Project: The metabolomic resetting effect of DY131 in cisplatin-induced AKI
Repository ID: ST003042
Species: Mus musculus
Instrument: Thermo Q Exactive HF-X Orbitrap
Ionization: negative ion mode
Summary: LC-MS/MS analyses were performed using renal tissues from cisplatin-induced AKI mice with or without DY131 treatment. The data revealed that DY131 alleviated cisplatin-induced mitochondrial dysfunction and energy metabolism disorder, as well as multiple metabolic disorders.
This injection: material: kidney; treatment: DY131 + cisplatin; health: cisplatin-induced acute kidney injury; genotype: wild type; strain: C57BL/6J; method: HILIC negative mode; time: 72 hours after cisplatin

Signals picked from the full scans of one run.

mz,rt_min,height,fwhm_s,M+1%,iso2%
118.903,0.52,7.9e7,4,-,-
120.900,0.52,2.8e7,3,-,-
162.893,0.52,4.8e6,3,-,-
160.896,0.52,4.6e6,3,-,-
122.897,0.52,3.1e6,3,-,-
164.890,0.52,1.4e6,3,-,-
795.628,0.52,1.2e6,5,-,-
675.521,0.52,6.4e5,4,-,-
651.518,0.52,4.5e5,4,-,-
700.522,0.52,3.9e5,4,-,-
279.995,0.52,3.7e5,4,-,-
92.927,0.53,8.5e5,4,-,-
114.935,0.53,4.7e5,8,-,-
247.028,0.53,3.7e5,6,-,-
763.509,0.53,3.2e5,6,30,-
300.987,0.55,2.6e5,4,-,-
158.060,0.56,4.9e6,3,-,-
534.490,0.56,4.1e6,3,-,-
239.996,0.58,4.0e5,4,-,-
434.236,0.59,3.3e7,3,25,-
110.975,0.59,1.4e7,3,-,-
406.263,0.59,1.1e7,4,-,-
153.981,0.59,3.0e6,3,-,-
220.917,0.59,1.4e6,4,-,-
227.996,0.59,1.2e6,3,-,-
226.927,0.59,5.2e5,5,-,-
105.018,0.59,2.6e5,7,-,-
865.501,0.61,1.0e8,4,53,19
386.237,0.61,1.3e7,4,25,-
388.251,0.61,8.8e6,4,20,-
841.500,0.61,7.7e6,4,53,28
408.221,0.61,6.0e6,3,-,-
839.486,0.61,5.5e6,4,-,-
410.237,0.61,5.3e6,4,-,-
362.236,0.61,3.4e6,4,-,-
224.930,0.61,1.4e6,5,-,-
200.885,0.61,9.3e5,5,-,-
198.888,0.61,5.6e5,4,-,-
279.233,0.62,1.5e8,4,20,-
255.232,0.62,1.2e8,4,18,-
